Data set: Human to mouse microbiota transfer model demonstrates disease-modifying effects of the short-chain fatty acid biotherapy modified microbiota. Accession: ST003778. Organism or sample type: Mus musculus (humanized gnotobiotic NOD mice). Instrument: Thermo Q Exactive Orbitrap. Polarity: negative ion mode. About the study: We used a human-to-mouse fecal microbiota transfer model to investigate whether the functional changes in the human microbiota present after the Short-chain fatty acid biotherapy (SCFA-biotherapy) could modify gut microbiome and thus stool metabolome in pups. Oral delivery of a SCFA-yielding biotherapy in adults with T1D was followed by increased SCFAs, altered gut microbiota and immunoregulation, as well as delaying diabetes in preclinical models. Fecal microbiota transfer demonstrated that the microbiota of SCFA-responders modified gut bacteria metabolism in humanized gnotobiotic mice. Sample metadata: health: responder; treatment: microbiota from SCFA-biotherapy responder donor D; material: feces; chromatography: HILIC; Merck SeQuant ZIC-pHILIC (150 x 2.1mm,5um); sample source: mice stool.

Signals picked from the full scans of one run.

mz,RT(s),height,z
295.2639,199,6.7e6,-
332.2676,199,5.9e6,-
297.2799,199,3.9e6,-
479.2814,199,3.2e6,-
281.1883,201,5.4e6,-
491.2772,201,4.1e6,-
563.5027,202,1.3e7,-
325.1838,202,3.1e6,-
281.2484,202,1.4e9,1
284.2677,202,4.0e7,-
302.2206,202,1.6e7,-
279.2072,202,1.2e7,-
269.2486,203,3.4e7,-
303.2328,204,1.8e8,1
493.2933,204,3.3e7,-
535.4718,204,1.1e7,-
560.4752,204,8.2e6,-
465.2622,204,5.4e6,-
311.1685,204,4.7e6,-
171.1026,204,4.4e6,-
583.4719,204,4.2e6,-
309.2224,204,4.2e6,-
454.2642,204,3.2e6,-
301.2171,205,6.2e7,-
561.4878,205,2.3e7,1
307.2648,205,2.0e7,-
279.2837,205,1.0e7,-
635.5230,205,8.6e6,-
281.2995,205,6.7e6,-
523.4713,205,6.1e6,-
285.2703,205,4.8e6,-
279.2584,206,1.0e7,-
279.2009,207,1.6e7,-
281.2159,207,1.0e7,-
279.1822,207,9.5e6,-
270.2518,207,8.4e6,-
281.1975,207,6.1e6,-
265.2169,207,4.7e6,-
271.2277,208,4.0e7,-
537.4872,208,1.1e7,-
564.5065,208,5.4e6,-
275.2014,208,4.0e6,-
279.2327,209,2.1e9,1
241.2171,209,6.3e8,1
277.2171,209,2.5e8,1
300.2623,209,3.2e7,-
267.2329,209,2.4e7,1
467.2766,209,1.1e7,-
510.2908,209,6.1e6,-
557.4558,209,5.0e6,-
251.2014,209,4.2e6,-
329.1059,209,3.6e6,-
255.2328,210,8.3e8,1
253.2172,210,8.8e7,1
559.4724,210,1.9e7,-
281.2806,210,1.1e7,-
521.4566,210,1.0e7,-
536.4749,210,6.4e6,-
327.2530,210,5.5e6,-
337.3113,210,3.9e6,-
302.5988,211,6.6e6,-
277.2012,211,5.2e6,-
240.2048,211,4.8e6,-
343.2277,211,6.3e6,-
296.2315,211,5.8e6,-
499.1568,211,5.5e6,-
425.3631,211,5.0e6,-
327.2129,211,4.8e6,-
480.2417,211,4.7e6,-
227.2015,212,1.2e8,1
298.2466,212,1.2e7,-
538.4917,212,4.8e6,-
301.2654,212,4.2e6,-
293.2121,213,1.3e7,-
310.2834,213,5.0e6,-
299.2590,214,1.3e8,-
213.1859,214,2.1e7,-
239.2016,214,2.0e7,-
243.2232,214,1.1e7,-
322.1170,214,6.1e6,-
633.5074,215,8.1e6,-
378.1370,215,3.9e6,-
327.2896,215,3.1e6,-
453.2616,216,1.1e7,-
225.1858,216,3.6e6,-
199.1701,217,1.8e7,-
272.2313,217,9.1e6,-
281.2075,217,5.3e6,-
439.2458,217,4.5e6,-
293.1760,217,4.4e6,-
297.2433,218,5.9e7,-
485.1776,218,1.1e7,-
483.2734,218,5.9e6,-
314.2418,218,5.3e6,-
309.2225,218,5.0e6,-
214.1892,218,4.0e6,-
324.2906,218,3.6e6,-
295.2278,219,2.0e7,-
289.1280,219,1.2e7,-
382.1693,219,4.0e6,-
